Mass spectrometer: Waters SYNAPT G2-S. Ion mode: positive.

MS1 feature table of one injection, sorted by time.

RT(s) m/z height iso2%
504 523.045 8.3e3 -
504 664.030 7.6e3 35
504 148.004 7.0e3 -
504 770.068 5.4e3 -
504 648.056 4.3e3 -
504 270.010 4.2e3 -
504 718.551 2.9e3 -
504 834.237 2.8e3 -
504 165.975 2.2e3 -
507 350.228 8.3e3 -
507 132.102 7.9e3 -
507 188.092 7.3e3 -
507 188.139 6.0e3 -
507 423.233 5.8e3 -
507 212.128 5.5e3 -
507 308.217 4.9e3 -
507 448.257 4.6e3 -
507 482.199 4.2e3 -
507 370.153 4.1e3 -
507 796.906 3.8e3 -
507 571.835 3.7e3 -
507 375.223 3.2e3 -
507 184.073 3.1e3 -
507 158.081 3.0e3 -
507 505.774 2.9e3 -
507 383.228 2.7e3 -
507 522.352 1.8e3 -
507 525.042 1.8e3 -
512 310.128 9.0e3 -
512 111.055 8.9e3 -
512 795.057 7.3e3 -
512 496.338 6.3e3 -
512 259.129 4.0e3 -
512 240.232 4.0e3 -
512 551.318 3.5e3 -
512 511.284 3.4e3 -
512 292.117 3.3e3 -
512 520.336 2.9e3 -
516 209.094 9.0e3 -
516 636.162 8.5e3 -
516 835.373 5.7e3 -
516 483.219 4.7e3 -
516 359.264 3.3e3 -
516 308.091 1.7e3 -
521 282.154 8.8e3 -
521 407.075 5.8e3 -
521 291.070 5.2e3 -
521 739.327 4.4e3 -
521 442.169 3.6e3 -
521 539.220 3.5e3 -
521 534.293 3.2e3 -
521 140.069 2.8e3 -
521 243.095 2.4e3 -
521 173.092 2.3e3 -
521 355.157 2.0e3 -
521 224.128 1.8e3 -
521 225.123 1.8e3 -
521 194.118 1.6e3 -
525 342.138 8.0e3 -
525 234.133 7.6e3 -
525 567.384 6.7e3 -
525 192.123 5.0e3 -
525 434.188 4.6e3 -
525 171.149 4.4e3 -
525 503.316 4.1e3 -
525 213.123 3.9e3 -
525 429.109 2.6e3 -
525 126.055 2.5e3 -
525 310.175 2.2e3 -
530 130.050 7.3e3 -
530 518.319 4.7e3 -
530 205.100 3.8e3 -
530 246.097 3.3e3 -
533 228.080 8.7e3 -
533 100.022 7.7e3 -
533 165.009 7.4e3 -
533 369.188 6.8e3 -
533 370.100 6.3e3 -
533 193.064 4.1e3 -
533 411.162 2.1e3 -
533 458.470 1.5e3 -
537 149.014 9.0e3 -
537 392.060 8.8e3 -
537 408.055 7.8e3 -
537 208.978 7.5e3 -
537 117.055 6.9e3 -
537 209.038 5.4e3 -
537 376.977 3.5e3 -
537 451.132 2.8e3 -
537 141.012 2.5e3 -
537 125.017 2.2e3 -
542 236.079 8.7e3 -
542 196.096 3.6e3 -
542 731.392 2.9e3 -
542 240.268 1.1e3 -
546 684.200 7.2e3 -
546 685.201 5.4e3 -
546 208.169 5.1e3 -
546 686.200 4.2e3 -
546 492.258 3.9e3 -
546 283.122 3.7e3 -
546 355.069 2.9e3 -
546 361.365 1.9e3 -
546 611.183 1.6e3 -
546 341.017 1.6e3 -
546 122.071 1.4e3 -
546 612.180 1.2e3 -
551 195.994 7.3e3 -
551 246.933 4.1e3 -
551 534.294 3.8e3 -
551 222.046 3.2e3 -
551 820.301 2.7e3 -
551 207.023 2.5e3 -
551 284.331 2.4e3 -
551 558.294 1.7e3 -
554 328.028 8.1e3 -
554 779.151 4.1e3 -
554 381.251 3.9e3 -
554 780.149 3.4e3 -
554 203.932 3.3e3 -
554 365.156 1.8e3 -
554 796.523 1.5e3 -
559 548.148 6.5e3 -
559 590.610 6.3e3 -
559 156.042 4.9e3 -
559 597.727 4.3e3 -
559 160.901 1.6e3 -
559 267.110 1.2e3 -
563 786.696 1.2e3 -
567 311.910 7.0e3 -
567 288.074 5.1e3 -
567 192.032 3.9e3 -
567 279.110 1.2e3 -
572 529.846 8.3e3 -
572 667.759 8.2e3 -
572 746.628 5.8e3 -
572 569.783 5.8e3 -
572 846.604 5.6e3 -
572 707.697 4.6e3 -
572 151.951 4.4e3 -
572 807.668 3.8e3 -
572 249.004 3.4e3 -
572 222.823 2.6e3 -
572 750.624 1.5e3 -
575 844.606 6.3e3 -
575 246.004 6.3e3 -
575 836.690 3.0e3 -
580 351.068 3.9e3 -
580 785.704 2.6e3 -
580 160.880 2.2e3 -
584 526.770 9.0e3 -
584 762.658 8.3e3 -
584 708.692 8.0e3 -
584 176.931 8.0e3 -
584 512.737 7.3e3 -
584 414.761 7.0e3 -
584 764.660 6.5e3 -
584 566.706 6.2e3 -
584 626.747 5.8e3 -
584 528.769 5.0e3 -
584 748.626 4.8e3 -
584 664.681 4.5e3 -
584 568.704 4.3e3 -
584 430.793 4.1e3 -
584 648.651 3.5e3 -
584 802.595 2.8e3 -
584 704.617 2.7e3 -
584 514.735 1.9e3 -
584 416.761 1.5e3 -
589 454.696 8.7e3 -
589 590.609 8.2e3 -
589 508.664 7.9e3 -
589 316.785 7.6e3 -
589 468.729 6.7e3 -
589 372.751 6.6e3 -
589 550.675 6.4e3 -
589 592.608 6.0e3 -
589 510.663 4.5e3 -
589 606.640 4.4e3 -
589 470.727 3.2e3 -
589 608.638 3.0e3 -
589 788.561 2.6e3 -
589 690.586 2.4e3 -
593 160.901 1.5e3 -
596 184.095 8.0e3 -
596 272.977 7.3e3 -
596 320.073 7.1e3 -
596 834.359 5.0e3 -
596 558.363 1.9e3 -
596 781.149 1.7e3 -
596 705.127 1.4e3 -
596 361.365 1.4e3 -
596 321.130 1.1e3 -
596 701.406 1.0e3 -
596 483.218 1.0e3 -
601 322.035 7.0e3 -
601 284.079 5.3e3 -
601 241.155 4.3e3 -
601 192.123 3.2e3 -
601 381.250 3.1e3 -
601 122.027 2.8e3 -
601 248.059 1.9e3 -
601 146.027 1.9e3 -
601 611.182 1.8e3 -
601 458.471 1.5e3 -
601 780.152 1.3e3 -
601 365.157 1.3e3 -
605 316.175 6.7e3 -
605 754.782 6.2e3 -
605 262.128 3.8e3 -
605 761.223 2.3e3 -
605 307.043 2.1e3 -
605 536.163 9.0e2 -
610 735.800 3.3e3 -
610 805.417 1.5e3 -
610 497.235 1.4e3 -
610 341.018 1.2e3 -
613 216.123 5.5e3 -
613 585.138 5.0e3 -
613 266.123 4.8e3 -
613 230.097 3.4e3 -
613 268.051 3.2e3 -
613 527.244 3.2e3 -
613 186.106 2.8e3 -
618 283.122 6.4e3 -
618 213.123 5.8e3 -
618 279.685 5.4e3 -
618 304.198 5.3e3 -
618 124.087 4.9e3 -
618 170.092 4.5e3 -
618 171.076 3.9e3 -
618 234.097 3.9e3 -
618 572.193 3.8e3 -
618 212.851 3.3e3 -
618 683.330 3.2e3 -
618 592.315 3.0e3 -
618 265.111 2.7e3 -
618 178.107 2.6e3 -
618 698.272 2.6e3 -
618 538.206 2.1e3 -
618 308.218 1.9e3 -
622 834.236 4.7e3 -
622 833.238 4.7e3 -
622 848.436 2.4e3 -
622 122.072 1.6e3 -
622 144.048 1.4e3 -
622 280.096 1.3e3 -
622 839.355 1.1e3 -
626 274.187 6.7e3 -
626 827.436 4.8e3 -
626 256.081 3.7e3 -
626 175.072 1.7e3 -
626 164.038 1.0e3 -
631 825.039 8.7e3 -
631 824.834 8.3e3 -
631 503.316 4.1e3 -
631 511.296 3.8e3 -
631 691.332 1.8e3 -
634 144.102 6.9e3 -
634 386.157 6.7e3 -
634 446.270 5.5e3 -
634 482.306 3.2e3 -
634 836.402 3.2e3 -
634 712.408 2.6e3 -
634 358.106 2.0e3 -
634 300.118 1.9e3 -
634 502.202 1.8e3 -
639 670.297 1.7e3 -
643 758.219 8.5e3 -
643 832.237 7.3e3 -
643 759.220 7.2e3 38
643 434.176 7.1e3 -
643 684.200 7.0e3 -
643 123.055 5.2e3 -
643 685.201 5.1e3 -
643 687.200 4.0e3 -
643 826.411 3.6e3 -
643 208.169 3.5e3 -
643 429.244 2.8e3 -
643 281.050 1.7e3 -
648 221.018 8.0e3 -
648 286.140 3.5e3 -
648 827.375 2.3e3 -
648 632.336 1.7e3 -
652 116.071 6.3e3 -
652 367.197 5.5e3 -
652 190.097 3.8e3 -
652 368.146 1.6e3 -
655 318.130 8.8e3 -
655 238.071 6.9e3 -
655 180.087 6.5e3 -
655 310.175 6.4e3 -
655 202.071 5.5e3 -
655 238.118 4.8e3 -
655 240.232 3.8e3 -
660 332.095 4.7e3 -
660 629.822 4.5e3 -
660 300.202 2.5e3 -
669 300.942 4.6e3 -
673 602.919 7.4e3 -
673 520.918 7.2e3 -
673 332.951 7.0e3 -
673 651.805 4.6e3 -
673 756.371 3.3e3 -
678 544.879 8.6e3 -
678 610.851 7.0e3 -
678 650.842 6.1e3 -
678 200.040 6.1e3 -
678 774.345 5.9e3 -
678 818.450 2.1e3 -
682 524.176 8.7e3 -
682 592.801 7.9e3 -
682 674.805 6.9e3 -
682 314.902 6.6e3 -
682 424.121 6.2e3 -
682 692.853 5.4e3 -
682 332.894 3.0e3 -
682 829.354 3.0e3 -
694 825.409 2.3e3 -
699 143.032 8.2e3 -
699 242.641 6.9e3 -
699 177.124 6.1e3 -
699 260.053 4.2e3 -
699 778.380 4.1e3 -
699 526.172 2.7e3 -
699 208.170 2.2e3 -
699 819.374 1.9e3 -
703 253.008 4.7e3 -
703 301.152 4.6e3 -
703 761.213 3.0e3 -
703 843.387 2.0e3 -
703 787.386 2.0e3 -
708 833.237 4.9e3 -
708 222.133 4.2e3 -
708 722.346 1.8e3 -
711 168.066 5.9e3 -
711 471.181 5.9e3 -
711 225.087 5.4e3 -
711 102.091 4.1e3 -
711 102.055 3.5e3 -
711 297.144 2.4e3 -
711 808.411 2.3e3 -
711 847.428 1.7e3 -
715 320.974 7.9e3 -
715 274.092 7.0e3 -
715 163.060 6.4e3 -
715 208.060 4.9e3 -
715 226.070 4.5e3 -
715 291.118 4.4e3 -
715 276.144 2.7e3 -
715 782.377 2.5e3 -
720 317.192 8.3e3 -
720 216.086 4.4e3 -
720 756.378 3.5e3 -
720 802.390 3.2e3 -
720 849.414 2.7e3 -
720 794.392 2.7e3 -
720 826.403 2.5e3 -
720 786.371 1.6e3 -
724 158.951 6.1e3 -
724 784.372 3.2e3 -
724 824.404 3.1e3 -
729 846.310 5.9e3 -
729 829.413 3.4e3 -
729 827.403 2.6e3 -
729 268.263 1.7e3 -
733 845.405 6.1e3 -
733 822.377 1.8e3 -
738 133.097 7.7e3 -
738 116.071 7.4e3 -
738 584.157 6.7e3 -
738 642.232 5.2e3 -
738 333.085 4.3e3 -
738 686.199 4.2e3 -
738 817.396 3.9e3 -
738 374.214 3.6e3 -
738 846.420 2.3e3 -
738 837.388 2.2e3 -
741 734.352 4.6e3 -
741 272.171 4.0e3 -
741 129.102 3.6e3 -
741 839.416 2.7e3 -
741 819.397 2.6e3 -
741 504.278 2.5e3 -
745 230.096 7.0e3 -
745 397.254 4.7e3 -
745 186.106 4.6e3 -
745 798.198 4.1e3 -
745 310.187 3.0e3 -
750 233.039 5.1e3 -
750 251.114 4.3e3 -
754 273.144 6.9e3 -
754 128.071 5.3e3 -
754 225.123 4.9e3 -
754 309.165 4.5e3 -
759 102.055 6.6e3 -
759 112.112 6.4e3 -
759 610.180 5.4e3 -
763 828.418 4.1e3 -
763 601.331 3.1e3 -
